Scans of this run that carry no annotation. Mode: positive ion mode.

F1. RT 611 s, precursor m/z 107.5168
≤ 10 %: 81.994, 90.946, 92.932, 105.011
10–40 %: 77.000, 77.998, 88.934, 98.015
> 40 %: 86.006, 87.003, 95.011, 96.009

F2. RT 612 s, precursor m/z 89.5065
≤ 10 %: 78.000, 81.937, 86.006, 88.005
> 40 %: 87.003

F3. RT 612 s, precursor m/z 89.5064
≤ 10 %: 77.998, 86.005, 88.005
> 40 %: 87.003

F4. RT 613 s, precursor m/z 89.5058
≤ 10 %: 77.997, 86.006
> 40 %: 87.003

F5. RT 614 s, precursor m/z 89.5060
≤ 10 %: 77.998, 86.006
> 40 %: 87.003

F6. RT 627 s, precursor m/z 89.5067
≤ 10 %: 78.003, 84.059, 86.003
> 40 %: 87.004

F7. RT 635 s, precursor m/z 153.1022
≤ 10 %: 123.090, 125.956
10–40 %: 85.070, 90.947, 93.995, 97.007, 103.953, 107.961, 110.080, 113.958, 116.968, 120.067, 121.072, 123.075, 124.084, 128.962, 135.090, 140.048, 142.964
> 40 %: 153.099

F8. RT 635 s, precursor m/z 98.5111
≤ 10 %: 77.996, 88.008, 90.944, 94.997, 95.014
10–40 %: 86.006
> 40 %: 87.003, 96.009

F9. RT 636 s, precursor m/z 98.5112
≤ 10 %: 83.052, 86.004, 86.974, 88.906, 89.940, 90.947, 95.005, 95.987
> 40 %: 87.003, 96.008

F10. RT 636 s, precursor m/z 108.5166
≤ 10 %: 82.997, 86.000, 88.954, 95.014, 96.996, 99.019, 106.039
10–40 %: 105.014
> 40 %: 87.003, 96.009

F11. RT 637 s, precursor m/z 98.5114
≤ 10 %: 78.000, 80.974, 86.004, 88.023, 97.004
> 40 %: 87.005, 96.008

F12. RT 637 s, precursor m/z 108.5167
≤ 10 %: 86.123, 95.004, 99.943
10–40 %: 77.995
> 40 %: 87.004, 96.009

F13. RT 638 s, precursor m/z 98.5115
≤ 10 %: 89.938, 95.011, 97.007
10–40 %: 86.005
> 40 %: 87.003, 96.009

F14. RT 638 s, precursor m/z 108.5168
≤ 10 %: 78.001, 90.901, 90.942, 100.944, 105.013, 105.947
10–40 %: 86.006, 99.015
> 40 %: 87.003, 96.009

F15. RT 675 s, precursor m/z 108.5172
≤ 10 %: 86.003, 89.937, 90.900, 97.009, 99.946
10–40 %: 77.999, 95.010, 105.018
> 40 %: 87.004, 96.009

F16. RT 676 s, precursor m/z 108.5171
≤ 10 %: 88.019, 90.901, 95.007, 95.976, 99.011
10–40 %: 77.996, 86.007, 105.013
> 40 %: 87.004, 96.009

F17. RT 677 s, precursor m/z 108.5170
≤ 10 %: 82.993, 86.004, 90.901, 90.943, 91.030, 95.000, 96.095, 97.008, 104.014, 105.013
10–40 %: 77.998
> 40 %: 87.003, 96.009

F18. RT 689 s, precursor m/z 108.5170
≤ 10 %: 77.001, 86.915, 87.048, 98.012, 99.950, 106.014, 106.038
10–40 %: 86.002, 95.014
> 40 %: 87.003, 96.008

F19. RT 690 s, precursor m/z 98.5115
≤ 10 %: 87.943
10–40 %: 97.009
> 40 %: 87.004, 96.007

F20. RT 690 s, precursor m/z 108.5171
≤ 10 %: 77.992, 88.002, 98.015
10–40 %: 86.007, 97.008, 105.013, 106.015
> 40 %: 87.004, 96.008

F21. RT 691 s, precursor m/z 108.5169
≤ 10 %: 95.008, 99.948
10–40 %: 77.996, 104.018, 105.015
> 40 %: 87.003, 96.008

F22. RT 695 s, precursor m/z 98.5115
≤ 10 %: 87.032, 95.011, 95.987, 96.070, 97.009
> 40 %: 87.003, 96.009

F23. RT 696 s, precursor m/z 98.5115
≤ 10 %: 88.024, 97.009
10–40 %: 86.981, 88.005, 90.947
> 40 %: 87.005, 96.009

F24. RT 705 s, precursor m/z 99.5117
10–40 %: 96.007
> 40 %: 97.010, 98.007

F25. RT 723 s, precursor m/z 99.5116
≤ 10 %: 79.003, 87.005, 87.968
10–40 %: 89.003, 96.010, 98.007
> 40 %: 88.004, 97.009

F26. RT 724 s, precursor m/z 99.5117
≤ 10 %: 89.002, 92.948, 93.003, 96.009, 98.003
10–40 %: 88.006
> 40 %: 97.009

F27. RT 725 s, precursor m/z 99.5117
≤ 10 %: 78.999, 84.950, 87.008, 89.000, 96.013
10–40 %: 88.004, 98.007
> 40 %: 97.008

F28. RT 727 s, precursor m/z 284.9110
≤ 10 %: 116.973
10–40 %: 140.994, 148.964, 192.873, 210.882, 212.856, 228.894, 230.872, 235.886, 236.878, 238.880, 251.912, 252.920, 259.891, 262.889, 263.890, 269.925, 273.922, 279.905, 280.906
> 40 %: 233.899, 261.895

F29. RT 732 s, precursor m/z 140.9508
≤ 10 %: 84.934, 84.946, 115.999, 131.952
10–40 %: 116.972
> 40 %: 140.952

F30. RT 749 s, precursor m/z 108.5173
≤ 10 %: 76.999, 86.005, 95.008, 97.956, 99.011, 99.945, 105.011
10–40 %: 88.020
> 40 %: 87.004, 96.008

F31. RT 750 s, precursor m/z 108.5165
≤ 10 %: 77.999
10–40 %: 86.005, 95.007, 99.013, 99.943, 105.015, 106.043
> 40 %: 87.002, 96.008

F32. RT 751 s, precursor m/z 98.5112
≤ 10 %: 77.923, 78.998, 86.008, 88.005, 88.024
10–40 %: 95.011
> 40 %: 87.004, 96.009

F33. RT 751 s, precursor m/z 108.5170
≤ 10 %: 77.998, 78.999, 82.994, 97.117, 98.902, 99.956
10–40 %: 96.007, 105.017, 106.033
> 40 %: 87.003

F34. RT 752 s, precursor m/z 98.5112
≤ 10 %: 78.003, 95.011, 96.062
> 40 %: 87.004, 96.009

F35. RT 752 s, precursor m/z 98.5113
≤ 10 %: 86.009, 88.005, 95.009, 97.008
10–40 %: 77.994
> 40 %: 87.003, 96.009

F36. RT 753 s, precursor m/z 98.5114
≤ 10 %: 78.002, 86.006, 87.027, 87.087, 88.003, 90.945, 95.007, 95.985, 97.007
> 40 %: 87.004, 96.008

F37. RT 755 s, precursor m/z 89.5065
≤ 10 %: 78.003
10–40 %: 86.006
> 40 %: 87.002

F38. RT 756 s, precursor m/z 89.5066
≤ 10 %: 82.997, 84.002, 87.027, 87.079
10–40 %: 77.997, 86.004
> 40 %: 87.004

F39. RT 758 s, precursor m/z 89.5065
≤ 10 %: 77.998, 86.006, 87.046
> 40 %: 87.003

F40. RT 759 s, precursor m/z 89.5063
≤ 10 %: 77.999, 86.006
> 40 %: 87.004

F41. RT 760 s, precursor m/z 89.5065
≤ 10 %: 78.000, 86.006, 87.034
> 40 %: 87.004

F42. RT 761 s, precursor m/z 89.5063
≤ 10 %: 77.998, 86.004, 87.092, 87.861
> 40 %: 87.003

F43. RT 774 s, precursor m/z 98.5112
≤ 10 %: 78.001
10–40 %: 87.004, 90.949, 95.011
> 40 %: 96.009

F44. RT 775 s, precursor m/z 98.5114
≤ 10 %: 86.006, 90.934, 90.950
10–40 %: 78.005
> 40 %: 87.004, 96.009

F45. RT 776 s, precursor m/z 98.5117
≤ 10 %: 95.012
10–40 %: 87.087, 90.952, 96.026, 97.011
> 40 %: 87.003, 96.008

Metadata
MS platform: maXis 4G
Sample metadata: run type: blank
Project: AMG Bloom Attack
Repository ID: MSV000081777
